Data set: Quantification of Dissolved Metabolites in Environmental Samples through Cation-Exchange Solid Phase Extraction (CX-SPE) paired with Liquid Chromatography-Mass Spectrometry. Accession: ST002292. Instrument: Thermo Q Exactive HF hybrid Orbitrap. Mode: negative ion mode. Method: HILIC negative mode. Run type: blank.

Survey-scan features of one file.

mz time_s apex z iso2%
107.035 342 1.4e6 - -
109.040 342 1.2e6 - -
91.029 342 1.1e6 - -
65.013 342 1.1e6 - -
132.056 342 8.0e5 - -
92.024 342 6.7e5 1 -
145.051 342 5.9e5 - -
121.051 342 5.1e5 - -
130.040 342 5.0e5 1 -
133.051 342 4.8e5 1 -
105.045 342 4.7e5 - -
163.062 342 4.3e5 1 -
136.051 342 3.8e5 - -
131.035 342 3.7e5 - -
148.051 342 3.5e5 - -
118.040 342 3.5e5 - -
110.035 342 3.5e5 - -
147.067 342 3.5e5 - -
122.035 342 3.2e5 - -
201.005 344 4.2e5 - -
68.013 346 4.0e5 - -
89.023 347 1.1e6 - -
200.002 348 5.0e6 - -
61.987 348 2.4e6 - -
154.014 348 4.1e5 1 -
96.976 348 7.7e5 - -
61.987 350 2.7e6 - -
183.004 352 8.6e5 1 -
106.040 354 1.2e7 1 1
107.035 354 1.9e6 1 -
132.056 354 1.3e6 - -
91.029 354 1.2e6 1 -
121.051 354 7.0e5 - -
105.045 354 6.5e5 - -
133.051 354 5.5e5 - -
163.062 354 5.2e5 - -
118.040 354 5.0e5 - -
148.051 354 4.5e5 - -
159.067 354 4.4e5 - -
123.055 354 4.2e5 - -
134.035 354 4.1e5 - -
147.067 354 3.8e5 - -
186.078 354 3.6e5 1 -
122.035 354 3.3e5 - -
83.024 355 1.8e6 1 -
109.040 355 1.6e6 1 -
82.040 355 1.2e6 1 5
65.013 355 1.0e6 - -
92.024 355 9.5e5 - -
145.051 355 8.6e5 1 -
68.013 355 5.9e5 - -
81.045 355 5.5e5 - -
136.051 355 4.9e5 - -
110.035 355 4.2e5 - -
150.067 355 3.9e5 - -
82.029 355 3.9e5 - -
124.051 355 3.8e5 - -
66.009 355 3.4e5 - -
61.996 355 3.2e5 - -
61.987 360 2.5e6 - -
120.056 360 9.6e5 1 -
130.040 360 7.0e5 - -
131.035 360 5.6e5 - -
171.067 360 5.3e5 1 -
157.051 360 5.2e5 - -
256.237 362 4.1e5 - -
114.935 364 3.3e5 - -
92.024 370 6.7e5 - -
130.040 370 3.8e5 - -
133.051 370 3.7e5 - -
131.035 370 3.7e5 - -
132.056 371 8.5e5 - -
120.056 371 5.7e5 - -
121.051 371 5.1e5 - -
172.991 376 4.0e5 1 -
255.233 378 2.2e6 - -
154.947 379 4.2e5 - -
172.957 394 1.1e6 - -
96.976 397 7.8e5 - -
188.993 397 5.8e5 - -
373.968 401 3.3e5 - -
221.984 403 1.2e6 - -
202.006 403 1.0e6 - -
61.996 405 4.4e5 - -
200.002 406 1.3e8 1 4
65.013 406 8.4e5 - -
411.091 406 7.4e5 - -
401.012 406 4.2e5 1 -
422.995 406 4.1e5 1 -
79.956 406 3.9e5 - -
68.013 406 3.7e5 - -
459.066 406 3.5e5 1 -
93.033 407 3.6e5 - -
61.987 410 2.8e6 - -
115.014 418 3.9e5 - -
182.994 418 3.3e5 2 -
139.006 427 5.4e5 - -
122.975 428 6.6e5 - -
107.035 435 1.4e6 1 -
132.056 435 9.2e5 - -
65.013 435 7.8e5 - -
92.024 435 6.0e5 - -
145.051 435 5.9e5 - -
130.040 435 5.4e5 - -
120.056 435 5.4e5 1 -
121.051 435 4.5e5 - -
105.045 435 4.3e5 - -
133.051 435 3.8e5 - -
163.062 435 3.7e5 - -
118.040 435 3.7e5 - -
136.051 435 3.6e5 - -
131.035 435 3.5e5 - -
148.051 435 3.3e5 - -
150.067 435 3.2e5 - -
114.019 436 8.4e5 1 22
214.018 438 5.0e5 1 -
128.034 446 6.0e5 - -
152.986 455 4.4e5 - -
65.013 458 6.2e5 - -
145.051 458 5.8e5 - -
172.991 462 8.0e6 1 4
228.034 466 5.4e5 1 6
75.008 475 7.5e5 - -
139.965 477 9.3e5 - -
96.959 478 7.1e5 - -
131.035 478 3.6e5 - -
170.996 483 5.8e5 - -
96.976 493 8.6e5 - -
168.049 495 1.1e6 - -
252.884 499 4.9e5 - -
80.916 500 5.0e6 - -
78.918 500 4.1e6 - -
142.916 500 5.6e5 - -
254.882 500 5.5e5 - -
140.918 500 5.1e5 - -
100.985 500 4.4e5 - -
138.019 501 6.9e5 1 -
94.029 502 4.1e5 - -
248.973 511 3.6e7 - -
166.054 511 2.8e7 1 -
106.040 511 1.1e7 1 3
61.987 511 1.1e7 - -
107.035 511 7.0e6 1 -
132.056 511 3.7e6 1 -
109.040 511 3.0e6 1 -
121.051 511 3.0e6 - -
145.051 511 2.3e6 1 5
82.040 511 1.8e6 - -
131.035 511 1.6e6 - -
91.029 511 1.5e6 1 -
200.002 511 1.5e6 - -
133.051 511 1.4e6 - -
66.009 511 1.4e6 - -
171.067 511 1.4e6 - -
118.040 511 1.3e6 - -
120.056 511 1.3e6 - -
148.051 511 1.3e6 - -
134.035 511 1.3e6 - -
122.035 511 1.3e6 - -
136.051 511 1.3e6 - -
157.051 511 1.2e6 1 -
130.040 511 1.1e6 - -
163.062 511 1.1e6 1 -
159.067 511 9.8e5 1 -
139.965 511 9.4e5 - -
175.062 511 9.1e5 - -
72.992 511 8.9e5 - -
90.009 511 8.8e5 - -
179.057 511 8.6e5 - -
147.067 511 8.6e5 - -
150.067 511 8.0e5 - -
105.045 511 8.0e5 - -
135.067 511 7.4e5 - -
200.094 511 7.3e5 - -
206.047 511 6.9e5 - -
186.078 511 6.9e5 - -
173.083 511 6.7e5 - -
162.067 511 6.7e5 - -
96.959 511 6.4e5 - -
95.024 511 6.1e5 - -
189.078 511 6.0e5 - -
98.024 511 6.0e5 - -
114.019 511 5.7e5 - -
119.024 511 5.6e5 - -
123.055 511 5.5e5 - -
124.051 511 5.4e5 - -
108.019 511 5.4e5 - -
144.056 511 5.3e5 - -
198.078 511 5.3e5 - -
146.071 511 5.3e5 - -
68.013 511 5.2e5 - -
172.991 511 5.1e5 - -
199.007 511 5.1e5 - -
177.078 511 5.1e5 - -
202.073 511 5.1e5 - -
81.045 511 5.0e5 - -
160.062 511 4.7e5 - -
161.046 511 4.6e5 - -
172.062 511 4.5e5 - -
97.040 511 4.5e5 - -
